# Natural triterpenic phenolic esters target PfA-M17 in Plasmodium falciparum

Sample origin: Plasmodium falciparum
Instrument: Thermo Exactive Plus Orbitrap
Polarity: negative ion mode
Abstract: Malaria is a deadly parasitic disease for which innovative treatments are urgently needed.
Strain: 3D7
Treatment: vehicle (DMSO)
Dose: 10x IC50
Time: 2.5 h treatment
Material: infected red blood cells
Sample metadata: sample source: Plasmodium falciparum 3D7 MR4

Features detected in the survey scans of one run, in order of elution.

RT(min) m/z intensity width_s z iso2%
20.70 373.269 1.2e6 12 1 -
20.70 415.352 9.8e5 10 1 -
20.70 457.399 7.6e5 11 - -
20.70 412.288 6.3e5 13 - -
20.70 656.520 5.4e5 4 1 -
20.70 360.274 4.3e5 7 - -
20.71 311.167 2.1e6 8 1 -
20.71 379.259 1.5e6 6 1 -
20.71 355.267 6.6e5 5 - -
20.71 414.368 5.6e5 7 - -
20.71 654.504 5.4e5 8 - -
20.72 346.239 2.4e6 4 1 -
20.72 474.389 1.5e6 6 1 -
20.72 439.280 1.2e6 6 1 -
20.72 699.598 9.9e5 4 1 -
20.72 655.488 9.1e5 3 1 -
20.72 389.250 7.9e5 4 - -
20.72 569.451 5.1e5 4 - -
20.73 341.280 3.3e6 7 1 -
20.73 390.246 1.6e6 5 - -
20.73 626.509 8.3e5 4 1 -
20.73 406.235 6.4e5 5 - -
20.74 450.345 1.4e6 7 - -
20.74 466.363 8.4e5 6 1 -
20.74 424.342 8.1e5 8 1 -
20.74 638.509 4.3e5 7 - -
20.74 452.342 3.8e5 6 - -
20.74 622.514 3.8e5 6 - -
20.75 451.353 1.6e6 7 1 -
20.75 353.199 8.3e5 5 - -
20.76 377.256 1.0e6 7 - -
20.76 293.186 7.2e5 5 - -
20.76 374.305 7.2e5 11 1 -
20.77 449.300 3.4e6 5 1 -
20.77 269.222 1.4e6 6 1 -
20.77 568.467 1.1e6 5 1 -
20.77 324.253 8.7e5 7 1 -
20.77 430.327 6.8e5 8 - -
20.77 485.277 6.3e5 5 - -
20.77 698.613 4.3e5 4 - -
20.78 397.306 4.0e6 11 1 -
20.78 403.295 1.8e6 9 1 12
20.78 379.295 9.7e5 20 1 -
20.78 625.524 8.3e5 4 1 -
20.78 459.306 4.4e5 5 - -
20.78 442.363 4.0e5 5 - -
20.79 567.483 3.7e6 3 1 -
20.79 344.259 1.4e6 4 1 -
20.79 319.214 9.4e5 5 - -
20.79 637.525 7.1e5 4 1 -
20.79 448.305 4.4e5 6 - -
20.80 336.253 2.1e6 5 1 -
20.80 373.261 1.3e6 7 1 28
20.80 413.373 1.3e6 10 1 -
20.80 389.262 1.2e6 5 - -
20.80 569.499 1.1e6 4 1 -
20.80 380.279 1.1e6 8 1 -
20.80 621.530 7.5e5 4 1 -
20.80 498.426 7.3e5 14 1 -
20.80 373.306 6.9e5 6 - -
20.80 388.266 6.8e5 5 - -
20.80 285.253 6.4e5 5 - -
20.80 566.451 5.5e5 6 - -
20.80 321.230 5.0e5 4 - -
20.80 512.405 5.0e5 6 - -
20.80 653.520 4.3e5 7 - -
20.80 707.567 4.3e5 4 - -
20.81 705.551 7.2e5 4 1 -
20.81 510.389 5.8e5 6 - -
20.81 320.258 4.8e5 7 - -
20.81 583.478 4.3e5 3 - -
20.81 356.235 4.2e5 4 - -
20.82 414.285 1.1e6 8 1 -
20.82 335.210 4.6e5 7 - -
20.82 334.238 3.1e6 6 1 -
20.82 481.326 2.7e6 6 1 -
20.82 387.285 2.1e6 6 1 -
20.82 652.536 1.1e6 4 1 -
20.82 327.264 9.5e5 8 1 -
20.82 363.241 8.1e5 6 - -
20.82 457.282 7.5e5 6 1 28
20.83 526.457 1.8e6 11 1 -
20.83 392.243 1.4e6 4 1 -
20.83 455.347 1.3e6 16 - -
20.83 493.363 8.0e5 11 1 -
20.83 397.225 5.4e5 4 - -
20.84 404.267 1.9e6 5 1 32
20.84 445.306 1.6e6 5 1 16
20.84 469.326 1.3e6 16 - -
20.84 458.314 6.2e5 9 - -
20.85 456.343 9.1e5 6 - -
20.85 595.441 4.4e5 4 - -
20.86 451.316 1.7e6 17 1 -
20.86 306.243 5.1e5 6 - -
20.86 723.561 4.8e5 3 - -
20.87 369.311 1.0e6 13 1 -
20.87 438.332 4.9e5 7 - -
20.88 453.332 3.4e6 7 1 -
20.88 391.272 8.8e5 8 - -
20.88 391.295 4.6e5 35 - -
20.89 407.326 3.3e6 8 1 -
20.89 355.295 2.2e6 14 1 -
20.89 433.306 2.2e6 6 1 -
20.89 447.306 1.5e6 5 - -
20.89 482.358 9.6e5 8 1 -
20.89 811.529 6.9e5 65 - -
20.89 422.337 6.7e5 10 - -
20.89 250.144 6.5e5 5 - -
20.89 346.249 4.1e5 6 - -
20.90 429.331 2.6e6 6 1 -
20.90 377.279 1.6e6 8 1 -
20.90 332.222 8.2e5 12 - -
20.90 431.311 8.0e5 7 - -
20.90 431.303 6.5e5 8 - -
20.90 634.477 4.6e5 6 1 -
20.90 403.316 4.1e5 6 - -
20.91 342.264 2.6e6 6 1 -
20.91 443.303 2.3e6 7 1 24
20.91 323.269 7.9e5 8 - -
20.91 263.212 6.6e5 6 - -
20.91 405.288 4.9e5 10 - -
20.91 445.290 4.9e5 6 - -
20.92 373.269 1.1e6 5 1 -
20.92 421.378 8.9e5 15 1 -
20.92 347.269 4.0e5 12 - -
20.93 430.279 4.1e6 5 1 4
20.93 443.384 2.3e6 5 1 -
20.93 786.526 7.4e5 71 - -
20.93 295.238 5.0e5 6 - -
20.93 362.269 4.6e5 6 - -
20.94 393.347 1.5e6 7 1 -
20.94 391.254 4.1e5 5 - -
20.95 484.410 1.9e6 7 1 -
20.95 435.285 1.6e6 5 1 41
20.95 810.526 1.5e6 55 - -
20.95 389.256 1.3e6 5 - -
20.95 283.274 1.2e6 5 1 -
20.95 429.323 7.2e5 6 - -
20.95 417.287 6.9e5 8 - -
20.95 381.311 6.9e5 20 1 -
20.95 460.366 5.7e5 5 - -
20.95 305.211 5.6e5 8 - -
20.95 424.389 5.6e5 7 - -
20.95 762.581 4.9e5 69 - -
20.95 267.195 4.2e5 10 - -
20.95 454.353 3.9e5 10 - -
20.96 461.322 9.3e5 8 1 -
20.96 455.384 9.1e5 10 1 -
20.96 262.180 8.0e5 6 - -
20.96 382.295 6.1e5 7 - -
20.96 330.219 4.8e5 6 - -
20.96 436.316 3.9e5 22 - -
20.97 376.261 1.6e6 5 1 -
20.97 294.243 6.1e5 8 - -
20.97 281.247 2.9e6 10 1 -
20.97 483.378 1.8e6 6 1 -
20.97 429.368 5.7e5 7 - -
20.97 459.334 4.8e5 5 - -
20.98 343.259 2.3e6 6 1 -
20.98 499.373 1.3e6 7 1 -
20.98 512.441 9.0e5 23 - -
20.98 353.316 5.8e5 7 - -
20.99 390.288 6.8e5 5 - -
20.99 475.329 6.2e5 5 - -
20.99 468.342 4.0e5 20 - -
21.00 344.279 5.3e5 6 - -
21.01 414.332 6.7e5 7 1 -
21.02 252.232 5.2e5 5 - -
21.03 325.183 1.6e6 7 1 -
21.03 405.311 1.0e6 7 1 -
21.03 441.287 4.5e5 7 - -
21.04 568.503 1.5e6 12 1 -
21.04 334.239 1.3e6 5 1 -
21.04 496.374 8.7e5 8 1 -
21.04 472.329 5.4e5 7 - -
21.04 338.269 5.1e5 26 - -
21.04 378.246 4.0e5 5 - -
21.04 325.285 3.9e5 8 - -
21.05 447.334 1.3e6 6 1 24
21.05 334.285 1.3e6 7 1 -
21.05 436.353 4.9e5 8 - -
21.06 477.368 6.7e5 28 1 -
21.06 614.509 4.9e5 4 1 -
21.07 399.358 2.2e6 7 1 -
21.07 319.227 9.5e5 7 1 -
21.07 374.264 9.1e5 5 - -
21.07 297.242 6.7e5 6 - -
21.07 596.571 6.3e5 8 1 -
21.08 373.261 1.6e6 6 - -
21.08 285.225 6.8e5 5 - -
21.08 448.305 6.8e5 5 - -
21.08 345.254 3.9e5 6 - -
21.10 568.431 1.2e6 6 1 -
21.10 457.363 8.6e5 17 1 -
21.10 387.321 6.1e5 5 1 -
21.10 323.233 4.1e5 7 - -
21.10 430.335 4.0e5 7 - -
21.10 497.358 3.9e5 37 - -
21.10 459.306 3.8e5 6 - -
21.11 367.295 1.9e6 6 1 -
